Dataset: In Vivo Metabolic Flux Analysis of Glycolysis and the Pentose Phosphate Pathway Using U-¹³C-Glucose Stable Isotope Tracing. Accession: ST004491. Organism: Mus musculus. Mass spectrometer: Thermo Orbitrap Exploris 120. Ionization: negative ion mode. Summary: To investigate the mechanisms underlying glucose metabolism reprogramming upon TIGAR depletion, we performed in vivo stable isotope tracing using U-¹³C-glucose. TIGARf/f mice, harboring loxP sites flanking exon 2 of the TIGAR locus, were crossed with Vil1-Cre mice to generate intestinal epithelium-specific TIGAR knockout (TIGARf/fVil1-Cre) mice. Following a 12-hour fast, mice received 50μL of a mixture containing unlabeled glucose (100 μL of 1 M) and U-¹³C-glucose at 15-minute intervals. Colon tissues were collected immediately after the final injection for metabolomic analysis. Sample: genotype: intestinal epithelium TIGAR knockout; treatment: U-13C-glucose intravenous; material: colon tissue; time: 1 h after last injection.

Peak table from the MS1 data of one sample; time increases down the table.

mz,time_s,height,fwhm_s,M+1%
262.0415,346,2.2e5,2,-
194.0297,346,2.2e5,2,-
351.0569,346,1.2e6,2,31
586.0594,346,1.2e6,4,44
138.9707,346,7.4e5,2,-
112.0122,346,5.8e5,6,-
354.0669,346,2.6e5,2,-
624.0473,346,2.4e5,2,51
357.0771,346,2.1e5,2,-
338.9887,347,1.5e6,10,-
589.0694,347,4.7e5,4,-
94.9808,347,4.0e5,3,-
592.0796,347,3.1e5,4,25
356.9993,347,2.3e5,2,25
361.9577,347,2.2e5,3,29
262.0325,347,9.4e5,2,28
358.9477,347,8.7e5,2,20
265.0426,347,5.8e5,2,-
75.0088,347,5.1e5,5,-
88.0404,347,2.8e5,4,-
519.0523,347,2.7e5,2,40
378.9813,347,2.2e5,2,24
302.0647,347,1.3e6,2,10
292.0432,348,3.9e5,2,-
199.0013,348,2.4e5,2,20
388.9583,348,7.9e5,2,28
124.0074,348,1.1e6,2,-
100.9336,348,2.5e5,6,-
75.0088,349,6.8e5,2,-
306.9400,349,6.2e5,3,10
195.9058,349,2.5e5,5,-
272.8832,349,2.3e5,5,-
126.9493,349,2.2e5,7,-
502.9202,349,1.1e6,2,17
87.0087,349,5.4e5,1,-
538.9282,349,2.9e5,2,-
424.9769,349,8.2e5,2,11
522.9539,349,6.7e5,2,13
806.9972,349,4.9e5,2,28
178.8843,349,4.4e5,4,-
96.9601,349,4.4e5,8,-
480.9722,349,4.3e5,2,11
440.9509,349,4.0e5,3,-
408.0117,349,3.7e5,2,-
207.0146,349,2.1e5,3,-
406.0048,349,5.8e5,3,-
407.0084,349,4.6e5,2,-
319.0435,349,3.9e5,2,31
274.8723,349,3.7e5,5,-
197.8950,349,3.2e5,5,-
268.9160,350,1.3e6,2,12
766.0529,350,7.9e5,2,25
172.0008,350,4.6e5,2,-
271.9261,350,3.7e5,2,12
209.0303,350,3.0e5,12,-
788.0351,350,2.3e5,2,29
313.0040,350,2.3e5,4,-
194.9058,350,1.6e6,5,-
165.0405,350,1.2e6,11,-
168.9909,350,1.1e6,2,17
112.0121,350,6.2e5,2,-
87.0087,350,6.1e5,1,-
136.0243,350,4.0e5,4,-
417.0345,350,3.0e5,2,21
400.0065,350,2.8e5,2,-
173.0091,350,9.1e5,2,-
725.1088,350,9.1e5,2,28
384.0327,350,6.5e5,2,14
482.0096,350,5.7e5,2,14
179.0561,350,5.5e5,3,-
461.9760,350,3.9e5,2,21
747.0906,350,3.2e5,2,26
365.0607,350,3.0e5,2,-
367.0674,350,2.2e5,2,11
189.0517,351,7.4e5,2,9
435.1191,351,6.1e5,2,22
457.1006,351,3.1e5,2,23
421.0658,351,2.9e5,2,-
363.0477,351,2.3e5,2,-
366.0641,351,2.2e5,2,-
193.0264,351,7.8e5,13,-
113.0155,351,2.7e5,3,-
203.0674,351,2.3e5,2,-
192.0231,351,1.5e6,13,-
112.0517,351,8.7e5,2,-
86.0328,351,5.4e5,1,12
545.1169,351,3.1e5,2,22
176.9359,351,2.7e5,3,-
117.0104,352,4.5e5,3,-
71.0139,352,1.4e6,2,-
112.0122,352,8.5e5,3,-
565.0478,352,3.7e5,4,18
130.0227,352,1.8e6,2,-
86.0328,352,1.4e6,2,-
87.0362,352,4.1e5,2,-
113.0155,352,3.5e5,5,-
387.1174,352,1.7e6,3,13
131.0261,352,6.1e5,2,-
96.9696,353,1.9e6,5,-
116.0071,353,1.4e6,4,-
112.0517,353,8.5e5,1,-
141.0169,353,5.6e5,9,-
221.0602,353,2.7e5,4,-
302.0647,353,2.4e5,4,-
280.0356,353,5.3e5,5,-
744.1453,353,2.2e5,4,-
71.0139,353,1.9e6,1,-
608.2120,353,1.1e6,4,20
791.2781,353,7.7e5,3,28
646.1681,353,6.7e5,4,-
829.2342,353,4.9e5,4,29
132.0304,353,4.0e5,2,-
813.2603,353,2.8e5,4,-
116.0071,353,1.5e6,3,-
87.0087,353,6.4e5,4,-
112.0517,354,8.5e5,2,-
117.0104,354,6.4e5,4,-
122.9853,354,2.3e5,4,-
974.3438,354,2.2e5,3,33
306.0766,354,1.8e6,5,14
630.1939,354,4.5e5,4,21
71.0139,354,2.0e6,3,-
236.9880,354,3.8e5,4,-
88.0404,354,3.4e5,9,-
136.0243,355,5.6e5,4,13
72.9931,355,4.8e5,11,-
141.0170,355,5.4e5,5,-
203.1037,356,5.3e5,2,9
194.0298,356,2.7e5,4,-
116.0071,356,1.2e6,2,-
96.9695,356,1.2e6,1,-
536.0688,356,4.8e5,2,24
196.8948,356,2.9e5,1,-
165.0405,356,1.4e6,3,-
98.9559,356,4.5e5,1,-
313.0040,357,3.7e5,3,-
294.9934,357,3.6e5,3,17
280.0262,357,2.5e5,2,-
134.8947,357,4.4e5,5,-
377.9935,357,1.1e6,2,6
97.9594,357,4.1e5,1,-
156.9269,357,2.4e5,3,-
232.8833,357,2.3e5,2,-
561.0589,357,2.3e5,2,-
79.9573,357,2.2e5,3,-
295.8936,357,2.2e5,2,-
174.9374,358,2.0e6,3,-
259.8394,358,1.1e6,1,-
196.9233,358,1.0e6,2,-
216.9094,358,7.6e5,2,-
176.9169,358,3.1e5,2,-
196.9316,358,2.3e5,2,-
252.9148,358,2.2e5,3,-
236.8837,358,2.2e5,2,-
196.8853,358,1.3e6,2,-
112.0517,358,9.3e5,8,-
540.0558,358,3.0e5,2,36
787.0214,358,3.3e5,2,21
262.0325,358,7.6e5,2,28
184.9856,358,6.9e5,1,-
199.0013,358,2.3e5,2,-
260.0258,359,9.6e5,3,-
265.0426,359,6.4e5,3,-
261.0293,359,5.8e5,2,-
519.0522,359,3.3e5,2,-
520.0555,359,2.5e5,2,-
359.9999,359,1.4e6,2,19
358.9477,359,1.3e6,1,21
689.0545,359,1.3e6,2,17
363.0099,359,9.7e5,2,-
766.0182,359,3.1e5,2,43
231.1351,359,2.5e5,3,-
364.9678,359,2.4e5,1,-
361.9579,359,2.2e5,2,-
187.9957,359,1.1e6,1,-
118.9986,359,3.9e5,8,-
282.9531,359,1.1e6,2,16
209.0303,359,5.8e5,4,-
243.0180,359,5.3e5,2,24
285.9632,359,3.8e5,2,-
113.0155,359,3.0e5,6,-
100.9880,359,2.4e5,4,-
112.0121,360,8.0e5,6,-
129.0194,360,7.8e5,5,-
194.0297,360,3.3e5,4,-
482.9401,360,2.4e5,4,-
346.0558,360,2.3e5,10,-
195.0332,360,2.2e5,5,-
244.9524,360,5.9e5,2,-
235.9737,360,5.4e5,4,-
135.0299,360,4.7e5,7,-
226.9419,360,4.4e5,2,-
271.4641,360,3.9e5,3,-
280.9493,360,3.8e5,2,-
422.0877,360,2.5e5,3,-
247.9626,360,2.4e5,2,-
72.0172,360,2.1e5,2,-
192.0231,360,1.9e6,4,-
402.9949,360,1.8e6,5,20
562.9060,360,1.3e6,3,16
